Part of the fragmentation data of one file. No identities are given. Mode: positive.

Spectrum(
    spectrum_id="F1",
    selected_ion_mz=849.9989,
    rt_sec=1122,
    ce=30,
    peaks={56.050: 2, 70.066: 8, 74.061: 8, 84.045: 3, 84.081: 22, 86.097: 14, 101.071: 5, 102.055: 3, 112.087: 3, 120.081: 23, 129.103: 37, 136.076: 14, 158.092: 3, 173.129: 7, 175.119: 5, 176.107: 3, 177.103: 18, 205.097: 6, 215.114: 4, 221.129: 93, 222.132: 13, 223.108: 4, 232.141: 100, 233.145: 9, 249.124: 13, 306.145: 4, 347.168: 5, 460.252: 4}
)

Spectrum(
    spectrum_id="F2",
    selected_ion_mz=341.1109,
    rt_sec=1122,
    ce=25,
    peaks={60.044: 3, 80.947: 7, 89.059: 2, 103.038: 3, 186.922: 4, 204.933: 16, 222.944: 9, 248.959: 4, 258.944: 8, 276.874: 4, 276.954: 48, 279.110: 46, 280.114: 4, 294.965: 27, 297.121: 3, 298.274: 3, 299.970: 2, 323.100: 100, 324.084: 2, 324.103: 9, 341.111: 41}
)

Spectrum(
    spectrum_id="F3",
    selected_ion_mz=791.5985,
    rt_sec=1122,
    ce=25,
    peaks={70.064: 40, 72.079: 14, 110.070: 24, 263.138: 100, 264.141: 15, 310.139: 3, 400.197: 2, 421.700: 10, 422.202: 5, 464.213: 4, 518.735: 2, 527.740: 28, 528.242: 17, 528.743: 5, 577.274: 54, 577.776: 34, 578.277: 13, 578.778: 3, 615.793: 3, 780.078: 4, 780.412: 5, 780.746: 3, 788.195: 2, 791.599: 34}
)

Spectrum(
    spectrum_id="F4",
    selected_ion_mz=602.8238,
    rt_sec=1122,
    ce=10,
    peaks={76.101: 1, 99.899: 2, 99.956: 1, 113.917: 1, 135.988: 1, 205.885: 2, 499.222: 1, 528.026: 1, 534.838: 2, 566.230: 1, 602.823: 100}
)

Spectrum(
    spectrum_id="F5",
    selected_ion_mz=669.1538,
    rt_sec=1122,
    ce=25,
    peaks={70.065: 100, 71.069: 5, 86.097: 22, 110.071: 14, 153.066: 3, 154.074: 3, 155.082: 6, 217.133: 3, 263.139: 38, 264.143: 5, 283.141: 3, 311.135: 5, 470.679: 3, 506.202: 6, 506.539: 3, 527.740: 4, 528.243: 3, 539.588: 3, 557.226: 5, 557.561: 7, 557.896: 5, 577.274: 5, 577.776: 3, 649.808: 3, 663.818: 3, 663.982: 4, 665.820: 3, 669.152: 7}
)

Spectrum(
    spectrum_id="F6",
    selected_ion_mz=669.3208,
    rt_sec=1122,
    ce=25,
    peaks={70.065: 100, 71.069: 4, 72.081: 3, 86.096: 23, 110.071: 16, 154.074: 3, 155.082: 6, 213.087: 2, 263.139: 35, 264.143: 6, 283.140: 4, 311.135: 5, 421.702: 3, 484.675: 4, 506.203: 4, 506.538: 3, 506.873: 4, 527.742: 6, 528.243: 3, 539.588: 3, 557.560: 4, 557.896: 4, 558.229: 4, 577.274: 5, 577.778: 3, 651.480: 3, 663.818: 3, 663.984: 5}
)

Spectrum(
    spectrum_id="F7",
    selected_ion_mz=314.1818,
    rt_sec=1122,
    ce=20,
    peaks={59.048: 75, 67.014: 11, 89.059: 77, 103.074: 100, 133.085: 42, 144.076: 20, 147.101: 26, 151.084: 22, 160.089: 9, 166.089: 11, 173.097: 12, 177.111: 19, 188.103: 7, 214.917: 8, 221.138: 7, 232.928: 42, 248.900: 14, 249.903: 11, 250.901: 41, 250.938: 29, 254.949: 17, 266.911: 8, 267.914: 7, 268.911: 44, 283.175: 11, 285.991: 7, 286.964: 8, 290.911: 8}
)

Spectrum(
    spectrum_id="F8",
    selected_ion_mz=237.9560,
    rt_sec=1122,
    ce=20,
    peaks={55.935: 8, 104.071: 8, 105.034: 14, 121.028: 7, 165.971: 22, 167.987: 45, 169.933: 6, 171.044: 20, 175.015: 7, 182.036: 17, 183.013: 7, 183.044: 6, 183.982: 95, 191.003: 8, 193.966: 15, 201.992: 20, 206.998: 15, 210.922: 11, 211.039: 10, 211.977: 100, 213.007: 7, 213.923: 15, 214.010: 7, 214.965: 10, 225.008: 8, 228.042: 9, 232.975: 44, 234.993: 19}
)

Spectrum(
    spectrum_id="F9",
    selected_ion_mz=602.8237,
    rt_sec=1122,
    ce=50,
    peaks={70.065: 100, 84.045: 19, 84.081: 29, 86.097: 51, 91.054: 9, 102.055: 14, 110.072: 53, 112.087: 8, 115.087: 11, 119.049: 10, 122.072: 15, 123.044: 6, 129.102: 18, 136.076: 59, 150.067: 9, 165.055: 15, 165.091: 69, 167.093: 19, 182.081: 7, 195.088: 13, 211.119: 7, 233.129: 11, 239.114: 22, 255.113: 15, 256.117: 15, 285.124: 7, 286.127: 7, 427.259: 12}
)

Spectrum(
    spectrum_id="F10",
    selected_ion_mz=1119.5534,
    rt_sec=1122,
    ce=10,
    peaks={178.225: 4, 272.167: 18, 273.170: 2, 292.099: 1, 371.236: 16, 372.237: 2, 527.326: 2, 1119.552: 100}
)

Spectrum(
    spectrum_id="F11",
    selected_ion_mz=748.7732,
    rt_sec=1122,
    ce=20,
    peaks={86.097: 10, 132.102: 9, 195.088: 12, 222.087: 10, 239.114: 63, 247.129: 15, 352.198: 14, 656.186: 6, 687.371: 10, 687.572: 7, 695.374: 11, 695.623: 12, 718.384: 13, 718.510: 7, 732.513: 9, 732.637: 15, 732.764: 18, 732.886: 12, 733.013: 14, 733.140: 8, 736.399: 8, 743.401: 10, 743.646: 10, 746.899: 18, 747.023: 23, 747.149: 23, 747.271: 11, 748.779: 100}
)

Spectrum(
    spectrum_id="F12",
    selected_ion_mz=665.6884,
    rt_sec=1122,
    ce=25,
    peaks={70.065: 7, 84.045: 5, 84.081: 7, 86.097: 100, 87.100: 5, 102.055: 9, 110.072: 20, 129.102: 18, 132.102: 55, 136.076: 4, 157.134: 5, 166.061: 4, 167.093: 6, 169.097: 3, 187.108: 3, 195.088: 14, 201.124: 13, 211.119: 5, 212.092: 5, 222.088: 10, 229.118: 8, 239.114: 56, 240.118: 5, 247.129: 38, 248.132: 4, 352.198: 13, 358.161: 3, 423.235: 5}
)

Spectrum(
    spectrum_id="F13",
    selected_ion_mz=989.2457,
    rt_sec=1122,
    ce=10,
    peaks={989.246: 45, 989.496: 100}
)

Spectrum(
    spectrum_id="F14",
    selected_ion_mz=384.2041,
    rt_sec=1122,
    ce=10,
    peaks={374.717: 1, 384.204: 100}
)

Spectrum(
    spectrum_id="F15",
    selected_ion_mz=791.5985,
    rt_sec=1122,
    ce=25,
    peaks={70.065: 43, 72.080: 14, 110.071: 27, 263.139: 100, 264.142: 13, 310.139: 3, 421.701: 7, 422.202: 3, 464.214: 3, 527.740: 6, 528.242: 4, 577.275: 7, 577.776: 5, 791.599: 3}
)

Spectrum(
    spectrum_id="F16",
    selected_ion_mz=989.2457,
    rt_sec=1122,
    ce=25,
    peaks={70.062: 14, 110.069: 64, 235.117: 11, 263.137: 100, 264.141: 14, 301.128: 9, 382.186: 25, 400.196: 51, 401.199: 11, 615.792: 21, 616.293: 13, 848.681: 8, 848.932: 18, 849.183: 17, 849.433: 12, 889.698: 13, 889.949: 12, 890.199: 10, 916.964: 18, 917.214: 15, 917.465: 14, 923.713: 14, 923.963: 33, 924.213: 38, 924.464: 26, 924.714: 11, 934.814: 9, 989.246: 65}
)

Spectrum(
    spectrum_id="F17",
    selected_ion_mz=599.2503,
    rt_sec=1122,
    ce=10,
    peaks={599.250: 100, 599.501: 1}
)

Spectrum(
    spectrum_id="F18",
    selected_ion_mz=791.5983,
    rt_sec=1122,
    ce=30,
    peaks={70.065: 98, 71.068: 4, 72.080: 22, 86.096: 5, 110.071: 70, 111.074: 3, 155.081: 3, 209.103: 2, 213.087: 4, 217.133: 2, 235.119: 2, 263.139: 100, 264.142: 14, 273.134: 3, 310.139: 9, 311.135: 3, 322.151: 3, 350.146: 3, 372.166: 3, 400.198: 2, 421.701: 6, 422.203: 3, 443.204: 3, 464.214: 4, 527.741: 4}
)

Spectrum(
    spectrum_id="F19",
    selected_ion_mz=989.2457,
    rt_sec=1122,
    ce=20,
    peaks={80.946: 1, 110.071: 3, 263.137: 23, 264.141: 2, 382.186: 3, 400.196: 17, 401.200: 3, 563.260: 1, 615.792: 5, 616.294: 3, 916.965: 1, 917.214: 2, 923.713: 5, 923.963: 17, 924.213: 17, 924.463: 8, 924.713: 4, 934.814: 3, 985.242: 3, 985.492: 2, 989.247: 100}
)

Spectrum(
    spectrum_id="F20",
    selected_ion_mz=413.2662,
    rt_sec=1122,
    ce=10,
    peaks={413.266: 100}
)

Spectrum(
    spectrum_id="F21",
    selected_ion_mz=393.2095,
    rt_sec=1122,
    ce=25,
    peaks={64.977: 1, 80.947: 1, 90.976: 1, 256.905: 1, 310.845: 1, 320.830: 1, 393.209: 100}
)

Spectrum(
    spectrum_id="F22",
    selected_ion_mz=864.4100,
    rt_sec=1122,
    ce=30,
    peaks={72.081: 14, 86.096: 52, 118.086: 12, 120.080: 24, 129.102: 8, 157.133: 13, 175.107: 25, 185.128: 31, 189.102: 9, 201.087: 21, 217.097: 31, 232.129: 13, 233.165: 7, 235.107: 92, 255.109: 11, 258.108: 12, 261.159: 8, 263.102: 100, 271.140: 10, 283.103: 16, 289.150: 20, 314.171: 11, 331.165: 22, 354.177: 15, 376.186: 41, 418.193: 9, 419.228: 13, 447.224: 8}
)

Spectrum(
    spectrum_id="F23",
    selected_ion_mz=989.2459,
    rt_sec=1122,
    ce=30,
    peaks={70.062: 26, 110.068: 100, 111.072: 5, 235.117: 13, 263.137: 68, 264.141: 10, 273.133: 9, 301.127: 9, 311.133: 6, 364.175: 7, 382.186: 18, 400.196: 20, 615.792: 11, 616.294: 7, 813.414: 7, 813.664: 6, 830.923: 5, 831.174: 9, 831.425: 11, 831.674: 5, 848.682: 8, 848.932: 16, 849.183: 16, 849.433: 10, 917.215: 6, 934.479: 5, 934.814: 8, 935.148: 6}
)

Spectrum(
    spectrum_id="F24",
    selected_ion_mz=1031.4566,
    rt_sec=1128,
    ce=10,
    peaks={215.139: 3, 280.129: 6, 344.182: 22, 345.185: 3, 429.271: 6, 452.178: 2, 457.265: 100, 458.269: 20, 664.257: 46, 665.260: 13, 725.383: 2, 777.341: 2, 1031.458: 3}
)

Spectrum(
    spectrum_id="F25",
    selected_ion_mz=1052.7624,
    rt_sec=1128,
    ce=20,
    peaks={221.127: 70, 222.131: 7, 232.139: 100, 233.143: 6, 249.122: 41, 250.125: 4, 306.144: 8, 375.165: 2, 393.176: 6, 854.946: 4, 855.448: 3, 1052.762: 44}
)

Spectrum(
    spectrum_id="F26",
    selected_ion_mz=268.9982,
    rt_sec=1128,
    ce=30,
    peaks={56.965: 4, 84.960: 3, 131.974: 10, 138.031: 7, 149.985: 8, 163.992: 6, 165.971: 11, 179.987: 2, 182.002: 14, 183.982: 19, 201.992: 5, 204.933: 3, 206.998: 12, 208.977: 2, 225.008: 100, 226.012: 5, 226.954: 2, 226.988: 13, 243.019: 71, 244.022: 4, 245.938: 10, 266.035: 4, 268.998: 12}
)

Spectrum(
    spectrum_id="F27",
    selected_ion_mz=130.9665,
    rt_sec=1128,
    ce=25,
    peaks={56.965: 16, 60.045: 15, 71.929: 32, 72.937: 14, 74.976: 3, 78.999: 2, 79.018: 5, 87.004: 15, 88.005: 100, 88.023: 58, 89.940: 28, 90.948: 5, 97.010: 88, 107.951: 21, 111.020: 8, 113.964: 6, 115.964: 24, 116.972: 7, 125.961: 20, 130.967: 9}
)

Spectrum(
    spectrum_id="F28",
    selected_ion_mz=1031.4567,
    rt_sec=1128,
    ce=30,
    peaks={70.066: 34, 86.097: 15, 120.081: 42, 133.061: 18, 187.145: 74, 197.129: 11, 213.087: 17, 215.139: 100, 243.134: 7, 263.103: 10, 269.125: 9, 270.109: 15, 280.129: 20, 288.083: 9, 344.182: 81, 345.185: 10, 359.139: 22, 367.125: 14, 385.136: 63, 386.139: 9, 471.184: 47, 472.186: 8, 472.223: 12, 504.209: 18, 532.204: 19, 647.231: 11, 664.257: 48, 665.259: 15}
)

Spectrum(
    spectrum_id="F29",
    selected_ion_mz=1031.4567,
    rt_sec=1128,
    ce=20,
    peaks={86.097: 3, 120.081: 7, 133.061: 6, 187.144: 13, 215.139: 35, 216.143: 3, 243.134: 5, 263.103: 4, 280.129: 16, 344.182: 97, 345.185: 12, 385.135: 14, 429.271: 12, 439.255: 3, 452.177: 3, 457.266: 34, 458.269: 6, 471.183: 22, 472.185: 3, 472.223: 2, 504.209: 4, 532.204: 11, 646.245: 6, 647.232: 6, 664.257: 100, 665.260: 27, 666.263: 4, 777.340: 5}
)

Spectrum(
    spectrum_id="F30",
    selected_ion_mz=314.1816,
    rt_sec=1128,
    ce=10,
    peaks={59.049: 35, 67.015: 6, 89.059: 33, 103.075: 58, 133.085: 23, 144.076: 12, 147.101: 15, 151.084: 14, 166.090: 17, 173.097: 15, 177.112: 8, 188.103: 26, 195.111: 21, 210.116: 22, 217.124: 18, 232.129: 14, 232.890: 5, 232.928: 5, 239.137: 9, 250.901: 16, 254.142: 8, 268.911: 12, 272.876: 14, 273.955: 13, 283.175: 5, 290.887: 8, 291.965: 5, 314.181: 100}
)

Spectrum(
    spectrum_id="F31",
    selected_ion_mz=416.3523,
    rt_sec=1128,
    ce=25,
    peaks={89.060: 1, 133.086: 1, 353.127: 1, 416.352: 100}
)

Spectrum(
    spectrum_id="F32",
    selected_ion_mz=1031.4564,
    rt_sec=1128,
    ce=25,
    peaks={70.066: 9, 86.097: 7, 120.081: 19, 133.061: 11, 187.144: 34, 197.129: 6, 213.087: 6, 215.139: 69, 243.134: 6, 263.103: 7, 270.109: 7, 280.129: 18, 344.182: 100, 345.185: 12, 359.139: 6, 367.125: 7, 385.135: 34, 429.271: 7, 457.266: 14, 471.183: 37, 472.186: 6, 472.223: 8, 504.209: 11, 532.204: 18, 646.246: 7, 647.231: 11, 664.257: 84, 665.260: 22}
)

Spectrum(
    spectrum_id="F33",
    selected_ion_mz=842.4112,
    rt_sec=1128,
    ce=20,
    peaks={74.058: 3, 120.079: 3, 221.127: 100, 222.130: 12, 232.139: 12, 249.122: 57, 250.126: 8, 306.143: 8, 393.176: 4, 839.010: 3, 839.210: 4, 839.410: 4, 842.412: 16}
)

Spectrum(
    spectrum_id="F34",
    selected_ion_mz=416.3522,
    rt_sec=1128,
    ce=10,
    peaks={376.143: 1, 394.154: 1, 416.352: 100}
)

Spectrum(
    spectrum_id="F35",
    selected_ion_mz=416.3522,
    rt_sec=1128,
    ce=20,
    peaks={133.086: 1, 416.352: 100}
)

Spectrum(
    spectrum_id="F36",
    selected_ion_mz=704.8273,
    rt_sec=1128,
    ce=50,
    peaks={56.050: 4, 60.045: 5, 70.065: 100, 71.069: 4, 74.060: 5, 84.045: 19, 84.081: 6, 86.097: 32, 87.056: 9, 89.071: 4, 101.071: 12, 102.055: 3, 110.072: 6, 120.081: 15, 128.107: 5, 129.102: 6, 136.076: 31, 141.102: 7, 169.098: 4, 173.129: 68, 174.132: 5, 187.144: 5, 201.124: 17, 207.113: 4, 212.103: 3, 213.087: 5, 233.129: 19, 261.124: 5}
)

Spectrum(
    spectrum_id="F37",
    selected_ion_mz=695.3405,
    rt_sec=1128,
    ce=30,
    peaks={56.050: 7, 70.065: 20, 74.024: 14, 74.060: 8, 75.027: 11, 84.045: 18, 86.097: 23, 101.071: 25, 120.081: 82, 121.084: 6, 149.027: 7, 166.053: 87, 173.129: 100, 174.132: 8, 201.124: 95, 202.127: 8, 213.087: 19, 221.129: 7, 233.129: 16, 259.075: 11, 261.123: 10, 272.161: 19, 276.101: 19, 276.134: 10, 277.086: 36, 294.112: 13, 332.161: 8, 406.143: 8}
)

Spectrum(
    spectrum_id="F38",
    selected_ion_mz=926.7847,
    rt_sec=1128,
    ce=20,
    peaks={70.065: 4, 74.024: 4, 75.027: 4, 101.071: 7, 120.081: 9, 166.054: 78, 173.129: 46, 174.132: 4, 201.124: 100, 202.127: 9, 227.139: 5, 233.129: 4, 261.124: 4, 272.161: 46, 273.164: 5, 276.101: 17, 276.134: 8, 277.086: 24, 294.112: 40, 295.115: 4, 441.180: 17, 442.184: 3, 471.184: 10, 542.228: 9, 836.400: 7, 836.734: 9, 837.069: 7, 860.414: 4}
)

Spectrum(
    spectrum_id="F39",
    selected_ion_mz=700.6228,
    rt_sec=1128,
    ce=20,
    peaks={74.060: 3, 86.097: 5, 120.081: 2, 133.061: 9, 187.144: 100, 188.148: 9, 197.129: 3, 215.139: 78, 216.143: 7, 243.134: 8, 280.129: 2, 326.171: 3, 344.182: 78, 345.185: 12, 429.271: 8, 439.254: 2, 457.266: 19, 458.268: 4, 471.183: 9}
)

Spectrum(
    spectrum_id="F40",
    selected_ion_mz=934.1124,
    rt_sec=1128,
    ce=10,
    peaks={201.124: 5, 272.161: 4, 934.112: 100}
)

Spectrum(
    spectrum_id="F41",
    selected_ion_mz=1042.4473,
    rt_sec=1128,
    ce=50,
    peaks={56.050: 4, 70.066: 45, 74.061: 7, 84.045: 8, 86.097: 25, 87.056: 3, 101.071: 15, 102.055: 6, 120.081: 13, 127.087: 3, 142.123: 5, 143.118: 6, 155.082: 5, 169.134: 2, 187.144: 100, 188.148: 7, 197.129: 3, 212.103: 3, 213.087: 2, 215.139: 22, 376.196: 2, 402.211: 2, 407.118: 2, 421.181: 3, 493.165: 3, 544.286: 2, 570.301: 7, 642.286: 3}
)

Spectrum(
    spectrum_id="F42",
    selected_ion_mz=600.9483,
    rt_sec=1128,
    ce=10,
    peaks={594.318: 3, 595.699: 2, 599.319: 5, 599.444: 2, 600.949: 100}
)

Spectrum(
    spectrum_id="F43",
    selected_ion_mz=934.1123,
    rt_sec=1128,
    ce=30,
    peaks={70.066: 54, 74.024: 4, 84.045: 6, 86.097: 11, 101.071: 11, 110.072: 4, 120.081: 14, 129.103: 4, 136.076: 12, 141.103: 9, 166.054: 27, 169.098: 11, 173.129: 94, 174.132: 7, 201.124: 100, 202.127: 8, 213.087: 8, 233.129: 44, 234.132: 5, 261.124: 24, 272.161: 14, 276.102: 15, 276.134: 6, 277.086: 16, 294.112: 9, 332.161: 17, 460.219: 5, 575.246: 4}
)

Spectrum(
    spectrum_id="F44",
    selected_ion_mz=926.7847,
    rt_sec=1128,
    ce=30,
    peaks={70.066: 24, 74.024: 13, 75.027: 9, 84.045: 10, 86.097: 15, 101.071: 17, 120.081: 36, 136.076: 7, 166.054: 63, 169.098: 6, 173.129: 100, 174.132: 8, 201.124: 97, 202.127: 8, 212.103: 7, 213.087: 20, 221.129: 8, 233.129: 22, 259.075: 10, 261.124: 16, 272.161: 16, 276.102: 32, 276.135: 14, 277.086: 40, 294.112: 22, 332.161: 13, 406.143: 8, 441.181: 7}
)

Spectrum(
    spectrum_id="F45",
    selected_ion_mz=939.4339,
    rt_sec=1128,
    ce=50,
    peaks={56.050: 3, 60.045: 4, 70.066: 100, 71.069: 4, 74.061: 3, 84.045: 14, 84.081: 6, 86.097: 27, 87.056: 7, 89.071: 3, 101.071: 9, 110.072: 9, 120.081: 14, 128.107: 4, 129.103: 6, 136.076: 26, 141.103: 7, 169.098: 4, 173.129: 59, 174.132: 4, 201.124: 12, 207.113: 3, 212.103: 3, 213.087: 6, 233.129: 24, 234.132: 3, 261.124: 7, 332.160: 2}
)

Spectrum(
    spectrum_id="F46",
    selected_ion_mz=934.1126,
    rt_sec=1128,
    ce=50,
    peaks={56.050: 5, 60.045: 5, 70.066: 100, 74.024: 4, 74.061: 5, 84.045: 22, 84.081: 9, 86.097: 30, 87.056: 7, 89.071: 4, 101.071: 15, 110.072: 16, 120.081: 24, 128.107: 4, 129.103: 10, 136.076: 29, 141.103: 7, 166.054: 5, 169.098: 6, 173.129: 66, 174.132: 5, 195.077: 4, 201.124: 15, 207.113: 4, 212.103: 8, 213.087: 13, 233.129: 32, 261.124: 11}
)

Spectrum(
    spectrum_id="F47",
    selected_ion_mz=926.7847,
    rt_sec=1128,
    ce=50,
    peaks={56.050: 9, 70.066: 100, 74.024: 14, 74.061: 8, 83.061: 8, 84.045: 36, 84.081: 10, 86.097: 45, 87.056: 10, 101.071: 23, 110.072: 24, 120.081: 53, 129.103: 10, 136.076: 30, 141.103: 10, 166.054: 15, 169.098: 8, 173.129: 82, 195.077: 8, 201.124: 19, 212.103: 16, 213.087: 36, 221.129: 8, 233.129: 42, 252.110: 9, 261.124: 18, 276.102: 10, 277.086: 7}
)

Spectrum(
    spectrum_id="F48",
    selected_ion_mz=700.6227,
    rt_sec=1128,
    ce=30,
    peaks={70.065: 12, 74.060: 4, 84.045: 2, 86.097: 14, 101.071: 8, 102.055: 4, 120.081: 6, 133.061: 6, 143.118: 3, 155.081: 2, 173.129: 2, 187.144: 100, 188.148: 8, 197.128: 6, 215.139: 67, 216.143: 6, 243.134: 7, 269.125: 4, 326.171: 3, 344.181: 35, 345.185: 5, 385.135: 2, 453.172: 2, 471.183: 17, 472.187: 3, 664.256: 2}
)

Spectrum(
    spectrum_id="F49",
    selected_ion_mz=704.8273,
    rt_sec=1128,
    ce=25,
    peaks={70.065: 28, 86.097: 9, 87.056: 3, 101.071: 2, 120.081: 3, 133.061: 4, 136.076: 6, 141.102: 9, 166.053: 5, 169.097: 9, 173.129: 98, 174.132: 8, 187.144: 7, 201.124: 100, 202.127: 10, 215.139: 5, 227.139: 3, 233.129: 20, 261.124: 12, 272.161: 25, 273.164: 3, 332.161: 8, 344.182: 5, 403.198: 2, 575.246: 3, 637.037: 4, 637.289: 4, 637.540: 3}
)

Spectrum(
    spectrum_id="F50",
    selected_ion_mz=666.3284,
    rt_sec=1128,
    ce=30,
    peaks={60.044: 2, 69.070: 5, 70.065: 10, 76.039: 5, 84.081: 3, 86.096: 100, 87.100: 5, 88.039: 10, 102.055: 4, 110.024: 6, 110.071: 6, 129.102: 7, 131.045: 4, 136.076: 51, 137.079: 3, 156.029: 16, 173.056: 19, 173.128: 29, 174.132: 2, 191.066: 48, 192.070: 3, 201.123: 18, 223.108: 4, 229.118: 9, 243.134: 4, 251.103: 2, 304.150: 3, 330.165: 4}
)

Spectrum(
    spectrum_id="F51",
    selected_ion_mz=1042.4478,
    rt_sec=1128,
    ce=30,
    peaks={70.066: 17, 86.097: 9, 102.055: 5, 120.081: 8, 133.061: 5, 155.082: 4, 187.144: 74, 188.148: 5, 197.129: 9, 215.139: 100, 216.143: 9, 243.134: 7, 269.125: 6, 280.129: 4, 316.187: 3, 326.171: 5, 344.182: 71, 345.185: 9, 356.157: 2, 366.164: 2, 385.135: 7, 429.270: 3, 453.173: 3, 471.183: 15, 474.160: 5, 664.257: 5, 669.211: 3, 686.239: 10}
)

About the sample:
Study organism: Homo sapiens
Data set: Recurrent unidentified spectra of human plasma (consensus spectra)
